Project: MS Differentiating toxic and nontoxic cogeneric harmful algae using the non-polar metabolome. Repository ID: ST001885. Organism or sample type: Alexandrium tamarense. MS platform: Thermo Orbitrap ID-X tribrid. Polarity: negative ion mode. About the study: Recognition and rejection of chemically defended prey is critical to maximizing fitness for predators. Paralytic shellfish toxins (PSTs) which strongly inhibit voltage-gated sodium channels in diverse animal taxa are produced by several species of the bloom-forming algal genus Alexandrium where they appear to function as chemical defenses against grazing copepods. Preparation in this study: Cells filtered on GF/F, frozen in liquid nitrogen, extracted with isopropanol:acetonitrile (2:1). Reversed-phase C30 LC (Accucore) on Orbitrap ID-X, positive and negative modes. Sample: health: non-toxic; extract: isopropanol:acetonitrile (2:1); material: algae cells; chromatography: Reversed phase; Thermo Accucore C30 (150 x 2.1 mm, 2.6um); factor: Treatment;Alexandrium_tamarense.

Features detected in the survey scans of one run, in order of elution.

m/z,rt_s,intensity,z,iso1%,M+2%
1443.644,131,1.8e5,1,71,-
527.300,131,1.7e5,-,-,-
867.513,131,1.6e5,-,-,-
562.323,131,1.2e5,-,-,-
1290.491,131,1.1e5,-,-,-
961.517,132,6.4e5,1,67,24
656.190,132,5.4e5,-,-,-
877.462,132,5.1e5,1,50,-
439.274,132,4.7e5,1,26,-
918.990,132,3.2e5,-,-,-
1261.381,132,2.5e5,1,68,58
787.428,132,2.0e5,-,-,-
655.370,132,1.6e5,-,-,-
1275.360,132,1.5e5,1,109,59
847.452,132,1.4e5,-,-,-
1297.524,132,1.3e5,1,100,86
943.506,132,1.3e5,-,-,-
754.414,132,1.2e5,-,-,-
801.410,132,1.1e5,-,-,-
924.569,132,1.0e5,-,-,-
655.421,132,5.0e5,1,42,-
893.494,132,4.8e5,1,59,15
489.278,132,3.4e5,-,-,-
369.207,132,2.8e5,-,-,-
483.300,132,2.6e5,-,-,-
521.361,132,2.5e5,-,-,-
1726.068,132,2.4e5,1,101,41
459.312,132,2.2e5,-,-,-
725.459,132,2.0e5,-,-,-
945.522,132,1.7e5,1,50,-
997.494,132,1.6e5,-,-,-
1075.511,132,1.6e5,-,-,-
720.454,132,1.5e5,-,-,-
413.339,132,1.5e5,-,-,-
674.412,132,1.4e5,-,-,-
616.361,132,1.2e5,-,-,-
453.359,132,1.2e5,-,-,-
441.301,132,1.1e5,-,-,-
173.436,133,2.2e5,-,-,-
767.426,133,1.8e5,1,51,-
944.480,133,1.3e5,-,-,-
749.415,133,1.3e5,-,-,-
751.443,133,1.2e5,-,-,-
395.263,133,1.2e5,-,-,-
828.548,133,1.2e5,-,-,-
786.516,133,1.1e5,-,-,-
855.478,133,6.6e5,1,48,-
853.478,133,2.5e5,1,40,-
563.343,133,2.0e5,-,-,-
882.451,133,1.8e5,-,-,-
383.259,133,1.5e5,-,-,-
411.290,133,1.4e5,-,-,-
903.476,133,1.2e5,-,-,-
463.292,133,1.0e5,-,-,-
747.289,134,4.9e5,1,47,-
365.236,134,3.7e5,-,-,-
748.431,134,2.0e5,-,-,-
520.387,134,1.8e5,-,-,-
727.350,134,1.4e5,-,-,-
527.327,134,1.2e5,-,-,-
818.948,134,1.1e5,-,-,-
981.498,134,1.0e5,-,-,-
926.600,135,4.5e5,1,69,23
727.226,135,4.3e5,1,46,22
377.142,135,3.5e5,1,23,-
912.549,135,3.3e5,1,50,-
907.510,135,3.2e5,-,-,-
277.218,135,2.4e5,-,-,-
443.302,135,2.1e5,1,31,-
552.332,135,1.9e5,-,-,-
864.548,135,1.8e5,-,-,-
658.372,135,1.8e5,-,-,-
1756.117,135,1.6e5,1,156,83
1711.113,135,1.5e5,1,80,-
1053.108,135,1.5e5,-,-,-
937.521,135,1.5e5,-,-,-
398.291,135,1.3e5,-,-,-
497.328,135,1.2e5,-,-,-
920.513,135,1.1e5,-,-,-
1044.935,135,1.1e5,-,-,-
699.195,135,6.0e5,1,44,11
829.465,135,5.4e5,1,27,12
957.431,135,3.2e5,1,52,-
833.425,135,3.1e5,1,60,38
797.449,135,2.4e5,-,-,-
897.445,135,2.3e5,-,-,-
718.438,135,2.1e5,-,-,-
725.415,135,2.0e5,-,-,-
939.130,135,1.9e5,-,-,-
974.585,135,1.8e5,1,75,-
815.414,135,1.6e5,-,-,-
724.464,136,2.5e5,1,48,-
814.533,136,1.2e5,-,-,-
939.421,136,1.2e5,-,-,-
1028.489,136,1.1e5,-,-,-
467.375,136,1.0e5,-,-,-
800.532,136,3.9e5,1,54,-
782.470,136,3.8e5,1,40,-
1026.492,136,2.5e5,-,-,-
919.510,136,2.4e5,-,-,-
911.442,136,1.7e5,1,47,-
926.532,136,1.5e5,-,-,-
964.579,136,1.2e5,-,-,-
478.391,136,1.1e5,-,-,-
779.438,136,1.1e5,-,-,-
782.506,136,1.0e5,-,-,-
982.551,136,1.0e5,-,-,-
713.388,136,9.6e4,-,-,-
271.228,137,4.8e5,1,24,-
723.417,137,2.5e5,-,-,-
913.458,137,2.5e5,1,41,-
976.565,137,2.4e5,1,50,-
895.447,137,2.1e5,1,50,-
759.542,137,2.0e5,1,33,-
702.480,137,1.8e5,-,-,-
726.480,137,1.7e5,1,55,-
684.388,137,1.4e5,-,-,-
942.439,137,1.4e5,-,-,-
798.452,137,1.3e5,-,-,-
430.318,137,1.3e5,-,-,-
727.439,137,1.1e5,-,-,-
945.555,137,1.0e5,-,-,-
1059.516,137,1.0e5,-,-,-
1265.983,137,1.0e5,-,-,-
667.409,137,2.3e5,2,81,-
716.422,137,1.6e5,-,-,-
1033.538,137,1.6e5,-,-,-
259.002,137,1.0e5,-,-,-
729.491,138,3.8e5,1,32,-
959.447,138,2.5e5,1,52,-
755.382,138,2.4e5,2,69,-
897.462,138,1.2e5,-,-,-
815.459,138,1.2e5,-,-,-
715.350,138,1.1e5,-,-,-
863.590,138,1.1e5,-,-,-
898.448,138,1.0e5,-,-,-
691.394,138,1.0e5,-,-,-
824.499,138,1.0e5,-,-,-
835.488,138,5.3e5,1,52,-
231.932,138,3.4e5,-,-,-
799.464,138,3.2e5,1,43,-
379.234,138,3.1e5,-,-,-
941.437,138,2.7e5,-,-,-
817.430,138,2.5e5,-,-,-
409.263,138,2.4e5,-,-,-
761.461,138,2.3e5,1,39,-
943.452,138,2.1e5,1,61,-
953.146,138,1.7e5,-,-,-
637.306,138,1.7e5,-,-,-
333.229,138,1.6e5,-,-,-
834.538,138,1.4e5,1,65,-
868.945,138,1.4e5,-,-,-
984.562,138,1.3e5,-,-,-
884.530,138,1.2e5,1,61,-
681.401,138,1.2e5,-,-,-
944.551,138,1.2e5,-,-,-
391.001,138,1.2e5,-,-,-
819.427,138,1.0e5,-,-,-
741.354,139,5.8e5,1,57,-
355.227,139,4.3e5,-,-,-
449.312,139,4.2e5,1,22,-
437.258,139,4.2e5,-,-,-
835.441,139,3.7e5,1,55,25
655.473,139,3.6e5,-,-,-
1088.956,139,2.8e5,-,-,-
819.446,139,2.6e5,1,59,-
630.383,139,2.1e5,-,-,-
885.501,139,2.0e5,1,47,-
411.210,139,1.6e5,-,-,-
717.425,139,1.5e5,-,-,-
1094.932,139,1.5e5,-,-,-
664.383,139,1.4e5,-,-,-
1067.123,139,1.3e5,-,-,-
192.989,139,1.3e5,-,-,-
571.348,139,1.3e5,-,-,-
908.513,139,1.2e5,-,-,-
817.475,139,1.2e5,-,-,-
405.017,139,1.2e5,-,-,-
646.417,139,1.2e5,-,-,-
273.017,139,1.1e5,-,-,-
1034.542,139,1.1e5,-,-,-
965.583,139,1.1e5,-,-,-
409.278,139,9.8e4,-,-,-
537.018,139,9.7e4,-,-,-
1025.489,140,4.3e5,-,-,-
591.357,140,3.8e5,-,-,-
814.391,140,2.6e5,1,30,-
453.290,140,2.4e5,-,-,-
512.360,140,2.4e5,1,36,-
781.454,140,2.1e5,1,48,-
989.548,140,2.0e5,-,-,-
882.538,140,1.5e5,-,-,-
502.376,140,1.3e5,-,-,-
308.998,140,1.3e5,-,-,-
428.158,140,1.3e5,-,-,-
561.273,140,1.0e5,-,-,-
890.564,140,5.7e5,-,-,-
626.336,140,2.0e5,-,-,-
718.475,140,1.9e5,-,-,-
439.284,140,1.8e5,-,-,-
